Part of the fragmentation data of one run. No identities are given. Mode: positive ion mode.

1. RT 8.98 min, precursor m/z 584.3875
# mz|Int.
107.086|29
123.118|28
139.075|29
157.087|31
167.108|29
181.084|26
203.107|28
261.144|47
317.176|73
541.289|26
581.375|81
581.413|97
582.371|76
584.385|999

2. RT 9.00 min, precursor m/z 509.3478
# mz|Int.
91.056|28
147.116|32
149.132|30
177.162|24
185.135|23
189.165|24
191.185|28
197.081|56
203.144|34
313.271|27
489.365|23
506.357|73
507.334|155
509.349|999

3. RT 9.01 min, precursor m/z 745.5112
# mz|Int.
159.116|29
207.101|41
209.099|21
227.131|27
401.229|21
403.249|28
431.278|33
449.297|20
645.395|23
646.477|20
742.397|23
742.481|45
743.492|159
745.513|999

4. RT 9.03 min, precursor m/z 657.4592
# mz|Int.
151.078|6
171.101|9
189.110|7
193.120|5
227.124|7
305.174|10
317.178|6
333.172|9
363.220|7
499.374|5
654.439|15
655.345|5
655.451|27
657.459|999

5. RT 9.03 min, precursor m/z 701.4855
# mz|Int.
97.065|12
107.089|10
140.069|10
149.094|10
213.110|10
347.223|11
401.242|21
405.223|12
417.229|11
441.266|10
585.382|15
698.463|40
699.449|91
701.486|999

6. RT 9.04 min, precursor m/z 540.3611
# mz|Int.
125.096|51
155.107|48
223.065|94
225.043|76
266.999|58
281.057|56
285.009|89
299.067|68
355.071|185
356.068|51
357.072|55
537.373|126
538.409|52
540.359|999

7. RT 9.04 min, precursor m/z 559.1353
# mz|Int.
158.963|52
225.042|83
261.150|229
262.150|54
263.164|53
301.064|56
313.279|60
321.239|60
347.256|81
357.068|67
411.363|78
519.312|53
557.387|160
559.133|999

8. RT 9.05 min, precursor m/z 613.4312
# mz|Int.
173.093|6
269.194|5
283.262|16
315.152|6
317.174|100
318.180|17
319.186|7
319.228|6
409.349|6
427.360|33
611.409|34
613.432|999

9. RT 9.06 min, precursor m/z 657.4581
# mz|Int.
93.072|9
125.097|11
171.103|15
227.128|11
305.173|23
361.203|9
375.201|12
385.234|10
397.219|10
415.233|10
499.379|10
654.446|19
655.446|46
657.458|999

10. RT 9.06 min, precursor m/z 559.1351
# mz|Int.
163.117|65
189.133|73
261.146|190
264.166|64
283.160|79
313.274|125
319.192|92
347.261|121
348.254|95
411.369|121
556.362|89
556.407|61
557.387|300
559.132|999

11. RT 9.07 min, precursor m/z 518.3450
# mz|Int.
169.084|53
209.079|167
227.127|81
267.118|56
309.277|63
313.276|145
503.341|55
515.373|747
516.343|104
516.387|277
518.346|999

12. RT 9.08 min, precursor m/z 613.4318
# mz|Int.
149.135|7
167.107|9
237.106|7
283.265|13
315.158|12
317.173|167
318.176|21
319.183|7
319.229|12
320.228|8
427.361|14
545.347|7
611.417|33
613.432|999

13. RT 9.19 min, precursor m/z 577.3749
# mz|Int.
167.106|50
235.137|49
275.160|73
517.368|43
529.386|42
545.346|114
574.398|75
575.396|999
577.376|964

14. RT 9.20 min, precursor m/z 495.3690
# mz|Int.
99.083|60
107.086|89
137.061|72
141.090|57
181.097|62
181.121|55
313.276|55
377.276|58
493.244|93
493.358|247
495.366|999

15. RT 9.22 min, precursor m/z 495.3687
# mz|Int.
107.086|92
137.097|58
159.121|65
163.080|58
193.084|84
203.178|59
381.279|129
492.341|112
493.353|233
495.368|999

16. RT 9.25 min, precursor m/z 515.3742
# mz|Int.
99.045|30
119.087|27
121.101|18
125.057|20
239.126|20
283.262|19
303.194|28
319.186|21
321.242|20
323.256|24
324.258|18
347.214|22
513.362|195
515.374|999

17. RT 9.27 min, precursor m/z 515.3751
# mz|Int.
165.127|32
173.133|40
185.135|37
203.177|39
215.181|32
256.263|55
295.153|30
317.171|30
321.242|58
373.234|30
449.331|32
513.359|341
515.373|999

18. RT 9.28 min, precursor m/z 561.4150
# mz|Int.
233.116|185
261.148|119
263.162|999
264.167|199
282.280|477
309.330|162
310.311|373
321.243|157
349.271|186
351.276|61
558.387|147
559.398|485
559.517|72
561.413|630

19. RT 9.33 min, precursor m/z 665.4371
# mz|Int.
97.066|53
193.119|60
227.130|61
306.178|53
311.292|361
312.299|149
347.217|106
409.183|154
491.336|55
661.486|70
662.472|293
663.425|290
663.478|415
665.431|999

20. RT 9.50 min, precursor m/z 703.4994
# mz|Int.
123.044|81
305.138|73
387.247|96
391.247|59
401.232|239
402.236|87
403.239|62
505.352|60
517.356|47
533.378|51
699.983|115
700.479|190
701.490|363
703.500|999

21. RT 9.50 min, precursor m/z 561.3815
# mz|Int.
249.108|124
263.163|544
264.166|107
282.281|577
299.308|132
309.325|212
310.311|655
311.314|110
319.225|236
327.341|169
387.249|162
559.400|478
559.522|105
561.382|999

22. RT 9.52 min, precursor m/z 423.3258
# mz|Int.
121.065|49
184.887|93
363.187|42
421.205|49
421.232|63
423.324|999

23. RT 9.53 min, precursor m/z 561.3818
# mz|Int.
263.163|999
264.164|167
281.294|177
282.281|813
299.307|204
309.328|153
310.312|671
319.226|287
323.254|121
327.336|282
349.274|105
387.245|209
559.397|481
561.383|794

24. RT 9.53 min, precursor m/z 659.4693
# mz|Int.
137.095|37
179.107|39
181.086|67
255.118|37
313.280|52
345.200|39
359.214|47
361.236|42
387.250|66
547.364|37
599.422|43
656.441|70
657.466|237
659.475|999

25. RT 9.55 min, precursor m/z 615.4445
# mz|Int.
123.081|33
137.060|46
184.886|39
315.157|46
317.173|92
347.225|77
363.217|31
387.248|74
425.343|150
427.360|33
612.459|32
613.408|78
613.448|108
615.445|999

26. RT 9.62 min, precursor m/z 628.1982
# mz|Int.
223.066|659
225.047|219
267.003|127
281.054|231
285.011|236
299.062|295
333.210|136
355.072|999
356.075|266
357.072|143
359.031|104
371.103|238
513.360|120
625.440|112

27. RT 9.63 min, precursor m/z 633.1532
# mz|Int.
223.066|68
225.047|31
282.053|33
283.264|32
311.295|35
333.209|30
347.223|40
355.069|52
357.070|81
358.071|37
431.088|30
630.451|41
631.451|160
633.153|999

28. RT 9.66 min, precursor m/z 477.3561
# mz|Int.
123.043|57
184.889|96
194.090|55
421.224|53
475.340|160
477.356|999

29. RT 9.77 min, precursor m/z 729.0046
# mz|Int.
284.813|62
401.230|114
431.275|62
587.544|62
725.488|97
726.442|79
727.436|106
727.470|112
729.003|999

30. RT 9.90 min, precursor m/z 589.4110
# mz|Int.
123.043|33
177.089|33
184.891|53
294.142|27
333.171|135
335.185|35
347.259|28
409.350|31
587.309|28
587.391|130
587.431|85
587.550|999
589.414|737

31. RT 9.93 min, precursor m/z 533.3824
# mz|Int.
151.075|28
184.891|50
242.850|35
247.095|35
249.107|39
282.278|37
530.423|31
531.312|32
531.370|109
533.383|999

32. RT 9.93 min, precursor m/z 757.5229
# mz|Int.
123.046|34
135.079|35
284.817|48
309.164|34
417.234|35
754.472|34
754.555|38
755.512|76
757.523|999

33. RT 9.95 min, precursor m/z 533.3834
# mz|Int.
123.043|24
140.070|27
184.890|25
209.117|22
242.845|22
249.109|26
282.282|55
355.074|25
531.389|100
533.384|999

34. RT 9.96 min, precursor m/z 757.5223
# mz|Int.
227.130|30
253.106|30
755.504|94
757.518|999

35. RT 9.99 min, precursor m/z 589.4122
# mz|Int.
181.085|33
184.887|52
237.112|33
255.118|39
263.162|35
284.815|45
289.179|43
310.314|41
317.176|39
333.169|39
533.385|55
587.404|135
587.552|914
589.411|999

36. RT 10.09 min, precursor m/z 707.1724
# mz|Int.
184.888|13
223.061|13
285.010|13
300.062|17
355.069|38
356.071|26
357.067|53
361.030|18
373.093|13
703.459|13
704.491|18
704.536|21
705.492|41
707.171|999

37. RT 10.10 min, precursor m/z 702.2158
# mz|Int.
149.046|165
223.064|514
225.046|166
281.049|216
285.009|379
299.062|551
341.025|162
355.072|999
356.071|422
357.070|234
359.030|477
371.102|271
429.091|351
699.467|157

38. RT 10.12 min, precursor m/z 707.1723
# mz|Int.
223.064|23
224.064|19
225.051|22
287.004|20
299.066|16
301.063|21
355.071|24
356.069|37
357.071|38
361.024|31
703.518|18
704.515|15
705.489|25
707.171|999

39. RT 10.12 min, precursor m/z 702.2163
# mz|Int.
223.063|463
225.043|176
281.052|199
285.012|245
299.061|357
300.060|159
341.020|206
355.072|999
356.069|139
357.072|245
359.030|249
371.100|147
429.088|199
700.485|108

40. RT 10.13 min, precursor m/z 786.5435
# mz|Int.
137.056|32
184.074|33
284.816|52
285.817|28
477.349|33
783.482|32
786.544|999

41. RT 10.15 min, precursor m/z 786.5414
# mz|Int.
184.885|27
187.035|33
209.079|33
284.811|30
485.293|26
783.214|29
783.549|25
786.543|999

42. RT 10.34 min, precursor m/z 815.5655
# mz|Int.
177.089|25
184.071|27
186.124|24
284.811|23
409.271|28
644.869|30
813.549|42
815.563|999

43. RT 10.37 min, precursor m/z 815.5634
# mz|Int.
181.085|18
244.162|20
284.813|30
447.290|23
505.336|23
525.353|26
813.552|27
813.597|31
815.565|999

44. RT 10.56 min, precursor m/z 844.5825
# mz|Int.
181.080|30
197.078|35
359.062|28
447.303|25
782.198|35
844.584|999

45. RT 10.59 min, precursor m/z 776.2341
# mz|Int.
223.066|309
281.052|179
285.013|232
299.063|483
341.018|129
355.072|999
356.075|368
357.071|162
359.030|373
360.029|124
371.103|342
429.089|225
431.086|156
445.122|155

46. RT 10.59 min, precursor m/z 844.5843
# mz|Int.
80.947|15
137.060|23
142.938|16
677.467|16
781.185|25
782.206|16
783.186|22
784.196|17
844.585|999

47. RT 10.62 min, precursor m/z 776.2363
# mz|Int.
223.065|375
267.002|210
281.055|229
285.008|429
299.063|508
355.070|999
356.072|411
357.070|279
359.034|435
371.102|512
372.104|198
429.091|200
430.092|209
774.560|181

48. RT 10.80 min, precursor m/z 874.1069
# mz|Int.
197.079|48
323.151|26
872.598|57
874.107|999

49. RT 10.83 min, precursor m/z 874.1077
# mz|Int.
872.597|65
874.105|999

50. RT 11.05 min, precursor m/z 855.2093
# mz|Int.
223.064|180
285.009|81
299.061|102
301.059|94
355.072|250
356.071|191
357.068|284
358.066|72
359.027|89
361.027|79
371.103|69
372.103|134
430.091|79
855.207|999

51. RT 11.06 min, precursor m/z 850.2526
# mz|Int.
223.065|228
281.051|133
299.066|177
341.018|155
355.070|999
356.070|366
357.069|246
359.032|298
360.031|123
371.102|350
372.107|118
429.090|283
431.101|118
445.120|156

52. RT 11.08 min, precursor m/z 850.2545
# mz|Int.
149.046|133
223.064|210
225.041|101
281.052|132
299.060|222
341.018|125
355.071|999
356.071|386
357.070|177
359.029|217
371.103|335
372.101|162
429.091|190
445.121|78

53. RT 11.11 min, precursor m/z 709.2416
# mz|Int.
123.046|79
209.077|56
221.113|52
310.174|56
329.162|85
381.185|64
705.533|55
707.170|71
707.438|73
707.492|95
709.241|999

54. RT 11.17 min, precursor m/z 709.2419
# mz|Int.
123.044|52
173.152|47
197.079|85
209.083|76
293.138|48
306.176|62
706.418|56
707.175|93
707.454|64
707.497|86
709.240|999

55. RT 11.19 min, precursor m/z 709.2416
# mz|Int.
117.959|80
253.134|60
327.097|51
706.497|55
707.175|90
707.367|53
707.475|128
709.243|999

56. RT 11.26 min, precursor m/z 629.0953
# mz|Int.
123.042|72
165.088|27
193.081|33
195.101|23
197.081|57
267.124|31
271.119|23
295.155|29
317.175|85
447.294|40
626.395|32
626.427|32
627.396|27
629.095|999

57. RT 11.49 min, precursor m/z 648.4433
# mz|Int.
123.045|71
184.888|26
193.085|49
209.079|41
216.926|30
235.129|40
315.158|29
379.168|24
389.262|27
645.515|26
648.441|999

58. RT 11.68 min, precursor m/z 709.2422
# mz|Int.
177.088|42
197.077|37
211.096|60
237.109|32
293.135|38
311.150|44
577.738|36
706.448|36
707.175|80
707.471|42
709.240|999

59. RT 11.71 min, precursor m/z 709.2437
# mz|Int.
158.969|39
165.077|32
181.088|43
195.064|30
197.076|30
209.076|52
211.095|51
237.110|32
251.089|30
421.219|30
706.435|35
707.484|54
709.242|999

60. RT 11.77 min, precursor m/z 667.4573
# mz|Int.
123.042|45
177.096|27
179.068|30
197.080|28
209.080|41
221.113|36
265.103|25
295.119|48
311.297|144
337.164|32
367.176|28
389.251|27
665.575|58
667.457|999

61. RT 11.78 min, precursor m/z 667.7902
# mz|Int.
90.977|30
158.963|21
209.075|39
226.953|22
267.121|20
295.151|34
311.295|89
465.253|21
664.476|25
665.375|22
665.453|21
665.566|27
665.943|28
667.791|999

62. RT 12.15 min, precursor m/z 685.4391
# mz|Int.
64.980|21
158.960|25
179.067|26
181.084|19
216.927|22
226.948|24
237.108|39
251.120|30
261.136|20
293.138|23
683.429|61
683.596|22
685.440|999

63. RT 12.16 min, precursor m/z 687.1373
# mz|Int.
137.056|23
181.080|30
213.012|16
216.922|23
243.942|17
685.341|17
685.439|700
685.574|27
687.137|999

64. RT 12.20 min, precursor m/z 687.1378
# mz|Int.
123.041|16
209.079|23
211.096|15
237.109|19
447.292|12
525.857|12
684.451|15
685.438|578
685.575|16
687.136|999

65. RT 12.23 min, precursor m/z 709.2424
# mz|Int.
123.042|54
165.053|31
209.077|29
686.799|67
687.143|106
687.474|84
687.822|34
706.156|38
706.479|81
706.820|29
707.159|29
707.388|36
707.487|64
709.241|999

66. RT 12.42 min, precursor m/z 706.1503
# mz|Int.
173.152|52
179.065|43
181.084|33
197.083|37
209.082|35
231.195|41
489.277|33
703.398|39
703.481|54
706.148|999

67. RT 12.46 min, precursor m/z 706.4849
# mz|Int.
115.962|20
123.043|27
215.060|18
223.091|30
226.955|31
347.185|18
381.197|23
706.483|999

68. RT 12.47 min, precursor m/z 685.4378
# mz|Int.
123.042|57
158.964|69
179.068|47
195.100|77
197.079|49
223.095|42
226.948|113
293.138|41
329.155|61
351.186|41
683.434|76
683.539|50
683.620|60
685.443|999

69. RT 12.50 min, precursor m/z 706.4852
# mz|Int.
64.980|19
123.040|31
181.081|23
195.099|20
205.084|17
231.062|21
249.111|17
253.105|18
289.089|18
323.144|17
409.266|23
438.293|21
706.483|999

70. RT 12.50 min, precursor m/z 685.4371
# mz|Int.
123.040|73
137.057|58
138.068|46
683.423|86
685.437|999

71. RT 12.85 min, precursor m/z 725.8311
# mz|Int.
123.042|36
685.440|265
686.441|94
687.444|35
708.985|77
709.236|58
709.495|64
709.737|50
723.305|34
723.502|195
723.753|344
724.003|363
724.250|177
725.830|999

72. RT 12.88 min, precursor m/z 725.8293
# mz|Int.
123.040|44
158.963|34
181.080|33
685.435|297
686.436|182
687.445|39
709.495|52
710.493|41
723.244|47
723.501|272
723.754|310
724.003|242
724.252|180
725.831|999

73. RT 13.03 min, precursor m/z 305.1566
# mz|Int.
167.995|53
212.241|45
303.139|105
305.157|999

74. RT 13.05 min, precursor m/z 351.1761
# mz|Int.
90.977|50
184.891|51
221.114|53
223.093|45
235.092|72
291.113|62
349.183|999

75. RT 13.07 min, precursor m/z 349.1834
# mz|Int.
235.091|80
289.140|50
291.152|61
293.130|60
347.166|235
349.183|999

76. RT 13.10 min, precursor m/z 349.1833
# mz|Int.
82.947|42
90.977|50
235.096|47
291.126|46
293.133|62
347.166|287
349.182|999

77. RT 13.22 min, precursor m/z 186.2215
# mz|Int.
98.962|210
99.970|51
102.958|46
114.955|93
115.964|54
116.952|43
116.972|999
117.979|130
118.967|320
119.969|46
126.967|379
128.963|161
132.966|54
148.961|64

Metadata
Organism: Homo sapiens
MS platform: maXis
Study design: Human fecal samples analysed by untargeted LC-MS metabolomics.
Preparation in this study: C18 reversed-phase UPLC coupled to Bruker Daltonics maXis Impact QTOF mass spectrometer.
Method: C18 reversed-phase UPLC, Bruker maXis Impact QTOF
Material: feces
Title: ONR - Human- QTOF
Tags: human, fecal
